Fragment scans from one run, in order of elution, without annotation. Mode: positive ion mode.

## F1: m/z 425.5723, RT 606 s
mz,intensity
369.266,100
407.265,78
409.263,36
229.146,25
408.184,19
267.094,19
283.097,19
389.222,15
227.142,14
311.145,13
285.131,12
169.064,11
406.286,11
391.233,11
339.202,11
255.074,10
396.222,10
337.164,10
213.065,10
271.151,9
279.161,9
265.138,8
171.111,8
293.108,8
225.052,7
239.094,7
294.160,7
173.061,7

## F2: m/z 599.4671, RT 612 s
mz,intensity
582.430,100
583.419,53
555.258,27
565.496,20
580.207,13
581.278,11
412.244,10
584.437,9
556.106,8
511.144,7
415.396,6
472.087,6
467.349,6
581.985,6
552.225,6
537.959,6
499.139,5
455.383,5
554.337,5
553.269,5
449.228,5
513.331,5
543.066,4
563.091,4
244.087,4
401.158,4
254.990,4
547.023,4

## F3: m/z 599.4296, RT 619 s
mz,intensity
582.411,100
555.219,53
583.368,28
580.331,27
581.311,24
493.219,18
565.185,17
527.391,14
511.267,13
537.130,13
224.272,11
556.191,11
339.366,10
263.171,10
554.388,10
512.223,10
387.091,9
580.854,8
500.221,8
565.524,8
449.165,7
429.242,7
487.402,7
579.644,7
494.029,7
590.366,7
581.895,6
513.898,6

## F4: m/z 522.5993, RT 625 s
mz,intensity
184.042,100
504.323,84
505.323,18
185.002,7
506.359,5

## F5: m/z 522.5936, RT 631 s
mz,intensity
504.316,100
184.028,41
505.296,27
506.323,4
185.081,3

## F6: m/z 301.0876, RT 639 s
mz,intensity
244.994,100
282.118,86
270.315,64
282.289,51
281.169,48
211.109,39
274.242,35
253.135,31
266.134,24
277.710,21
112.991,20
283.038,20
285.974,20
252.272,19
162.959,14
271.339,14
275.709,13
177.022,12
159.145,11
237.244,11
169.084,10
240.023,10
193.071,10
283.341,10
259.209,9
265.117,9
170.899,8
199.084,8

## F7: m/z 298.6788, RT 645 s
mz,intensity
279.172,100
281.106,31
280.252,25
198.221,18
121.147,16
261.194,13
211.023,13
218.022,11
173.046,11
262.940,10
185.116,10
233.209,9
281.990,9
282.234,9
229.276,8
119.146,8
251.129,8
183.928,7
109.078,7
135.022,7
270.741,7
167.022,7
269.122,6
246.990,6
199.899,6
262.147,6
264.897,5
243.022,5

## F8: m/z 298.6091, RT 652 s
mz,intensity
279.150,100
280.179,19
261.167,15
262.201,9
243.169,8
195.033,4
151.044,4
270.180,4
123.148,3

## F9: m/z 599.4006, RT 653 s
mz,intensity
555.238,100
582.427,52
581.230,35
319.224,35
597.290,28
537.154,22
320.227,18
350.112,18
513.176,16
305.048,15
493.240,15
511.216,15
483.303,15
583.408,13
556.155,13
449.249,12
592.242,11
540.867,11
467.138,11
519.178,10
471.084,10
579.420,10
567.460,9
487.397,9
580.354,8
215.257,8
498.334,8
583.167,8

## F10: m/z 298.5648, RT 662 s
mz,intensity
279.227,100
280.217,33
253.308,32
261.133,29
278.900,25
201.022,24
120.990,22
270.241,21
165.178,15
183.151,13
157.084,11
278.178,11
153.178,11
109.084,10
250.209,10
281.155,9
244.116,8
243.060,8
169.053,8
179.991,7
243.211,5
188.991,4
222.957,4
259.736,3

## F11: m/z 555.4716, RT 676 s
mz,intensity
538.382,100
511.192,76
537.426,57
539.316,48
536.441,36
512.210,29
371.102,29
504.117,29
540.308,24
510.260,23
423.192,22
420.028,21
199.022,21
508.082,21
553.272,21
519.254,19
494.252,18
470.033,16
380.031,16
550.678,16
300.137,14
340.336,14
405.201,14
526.181,14
304.990,14
475.241,13
301.034,12
518.485,12

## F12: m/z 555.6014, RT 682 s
mz,intensity
539.307,100
540.276,23
371.207,23
511.246,10
301.137,9
538.343,9
257.115,9
405.226,6
265.052,5
537.122,5
451.377,5
300.196,5
452.179,4
344.091,4
327.023,4
309.116,4
258.005,4
518.249,4
213.177,4
318.226,3
372.134,3

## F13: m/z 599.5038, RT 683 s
mz,intensity
555.202,100
583.345,95
580.260,36
449.246,31
581.264,31
584.323,31
493.178,28
537.214,26
511.265,25
301.152,24
405.245,22
582.218,20
344.362,20
309.017,20
583.884,19
580.751,17
467.301,15
582.373,15
567.740,15
562.181,15
403.240,14
415.173,14
355.121,14
497.928,13
571.522,13
472.491,13
540.406,13
290.897,12

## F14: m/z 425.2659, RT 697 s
mz,intensity
423.155,100
407.226,82
365.151,76
408.281,23
389.209,22
405.300,21
406.209,20
309.107,15
366.120,13
283.123,12
263.097,10
301.125,9
299.071,9
355.175,8
281.100,8
379.282,8
341.167,7
239.018,7
404.079,7
391.277,7
327.173,6
209.155,6
227.129,6
191.092,6
363.262,6
264.993,6
197.167,6
293.219,5

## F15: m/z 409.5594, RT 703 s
mz,intensity
267.134,100
309.191,44
321.198,29
213.080,29
268.109,28
391.289,27
307.156,16
310.190,14
251.171,13
265.174,13
263.194,13
295.119,11
223.111,8
322.148,7
227.128,7
185.125,6
392.287,6
211.140,6
214.094,5
291.171,5
296.230,5
303.226,4
235.078,4
249.019,4
311.148,4
264.219,4
308.142,4
253.105,4

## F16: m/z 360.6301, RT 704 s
mz,intensity
268.281,100
269.315,16
341.338,11
230.107,8
342.219,5
319.241,4
299.261,3

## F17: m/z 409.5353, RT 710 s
mz,intensity
267.119,100
391.253,62
334.130,44
309.227,42
321.209,38
213.120,30
335.107,27
268.125,24
378.180,23
392.219,22
265.142,21
251.116,18
227.106,15
291.177,14
195.121,13
211.135,13
295.142,13
393.253,13
318.141,11
310.171,11
381.261,11
249.045,10
263.183,9
336.203,9
307.164,9
214.100,9
240.133,9
223.077,8

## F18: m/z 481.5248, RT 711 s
mz,intensity
355.179,100
356.216,16
465.224,12
283.144,10
463.271,6
357.170,3

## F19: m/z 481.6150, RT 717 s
mz,intensity
355.185,100
465.279,25
356.180,16
283.116,7
463.235,5
462.206,5
464.882,4
383.132,3
241.145,3

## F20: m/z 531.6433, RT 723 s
mz,intensity
411.268,100
487.382,83
515.444,78
476.397,50
384.241,48
341.148,45
383.337,45
343.053,39
318.178,37
508.654,32
513.057,32
375.214,32
511.398,29
485.272,28
433.053,27
495.365,27
308.959,26
472.249,26
387.271,25
484.397,24
305.053,23
332.084,23
383.053,22
513.279,22
452.146,22
338.991,21
512.335,21
216.959,21

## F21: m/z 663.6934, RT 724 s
mz,intensity
607.370,100
644.322,80
551.272,72
543.274,70
481.179,62
629.391,58
495.249,53
544.392,51
334.131,46
489.283,45
552.172,44
645.244,44
647.339,44
336.165,44
293.192,39
602.228,39
646.279,36
645.057,35
645.596,34
477.330,34
332.109,32
654.710,31
521.357,29
384.370,27
503.148,26
626.264,26
546.273,25
608.268,24

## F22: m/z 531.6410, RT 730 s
mz,intensity
513.276,100
515.109,92
433.088,83
310.966,71
496.267,62
512.228,48
473.260,46
486.293,42
215.107,39
489.128,38
515.343,36
518.991,36
480.196,36
487.235,35
274.072,34
512.521,34
487.589,34
326.285,32
303.137,32
295.177,30
405.099,30
469.301,28
357.007,28
189.070,28
509.733,27
507.585,27
384.272,27
337.106,25

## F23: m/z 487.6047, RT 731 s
mz,intensity
469.295,100
468.289,54
470.413,51
470.210,36
425.307,32
443.198,30
427.214,29
320.213,27
471.112,25
319.092,19
401.232,18
415.099,18
413.081,18
451.187,17
305.076,17
367.053,15
280.147,15
424.242,15
468.711,14
478.303,14
390.368,13
456.311,12
347.178,12
153.053,12
259.960,12
183.116,11
374.241,11
154.116,10

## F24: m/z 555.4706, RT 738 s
mz,intensity
511.227,100
537.292,45
538.379,35
467.176,31
536.042,26
512.174,22
536.364,22
539.258,22
361.106,21
501.308,19
493.300,19
535.611,18
198.985,17
255.138,16
509.177,16
407.347,15
535.266,15
495.260,14
405.178,13
301.170,12
527.169,12
454.156,11
356.272,11
544.679,10
474.366,10
348.272,10
443.248,10
305.147,9

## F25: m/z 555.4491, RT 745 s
mz,intensity
511.261,100
538.342,33
535.456,27
537.458,24
512.235,23
420.025,22
539.327,22
536.801,22
419.109,20
493.197,19
472.361,19
465.259,18
414.272,18
327.137,16
467.246,15
344.210,14
518.262,14
423.253,14
519.180,14
537.268,13
509.237,13
544.707,12
536.249,11
405.096,11
512.872,11
411.204,11
291.115,10
475.556,10

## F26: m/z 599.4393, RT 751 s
mz,intensity
555.271,100
462.129,86
461.238,80
581.375,31
463.265,24
569.308,21
537.265,20
404.991,17
582.355,16
411.150,15
485.328,14
580.277,14
512.300,13
178.053,13
242.085,12
328.709,12
383.084,11
444.163,11
443.173,11
539.448,11
494.197,10
332.147,10
345.133,10
212.972,10
303.142,10
401.178,10
279.098,10
302.085,10

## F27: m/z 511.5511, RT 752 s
mz,intensity
492.348,100
467.221,68
377.201,65
361.129,60
493.213,56
491.325,54
495.194,44
495.398,38
482.987,38
493.411,37
423.133,34
451.314,32
379.246,31
494.427,29
468.260,29
494.201,28
449.265,26
438.285,25
466.398,24
450.170,24
439.209,23
500.680,23
380.383,22
244.897,22
455.222,21
477.116,21
316.991,21
221.117,21

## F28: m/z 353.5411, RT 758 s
mz,intensity
334.124,100
322.206,86
284.990,79
334.995,61
336.179,54
332.006,51
283.085,48
339.335,40
334.332,35
180.053,33
319.135,33
185.052,31
297.178,27
335.159,27
253.928,25
211.061,23
213.148,21
120.106,13
253.211,10
247.049,5
306.143,5

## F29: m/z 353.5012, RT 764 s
mz,intensity
334.211,100
280.330,54
335.259,49
324.321,27
150.147,23
226.136,19
293.241,17
206.947,17
333.142,16
336.385,15
270.304,13
280.966,12
145.084,11
311.030,11
199.147,11
222.022,10

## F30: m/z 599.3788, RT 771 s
mz,intensity
581.328,100
555.279,28
582.306,24
556.196,18
537.253,13
371.198,10
511.191,7
493.355,7
513.289,6
430.319,5
580.267,5
589.357,4
583.249,4
449.211,4
591.178,4
538.253,4
572.647,4
512.317,4
584.178,4
372.111,3
499.431,3
405.284,3
432.209,3
211.849,3
494.184,3
597.169,3
422.432,3
343.024,3

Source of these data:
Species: Fungi
Acquired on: amaZon X
Study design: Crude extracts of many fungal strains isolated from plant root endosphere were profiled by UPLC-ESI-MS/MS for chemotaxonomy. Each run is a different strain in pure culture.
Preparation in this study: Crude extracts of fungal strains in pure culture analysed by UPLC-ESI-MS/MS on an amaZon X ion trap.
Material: crude extract of pure fungal culture
Method: UPLC-ESI-MS/MS, amaZon X
Setting: root endosphere isolate
Dataset: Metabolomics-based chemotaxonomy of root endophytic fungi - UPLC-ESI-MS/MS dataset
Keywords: Endophytes, Fungi
MassIVE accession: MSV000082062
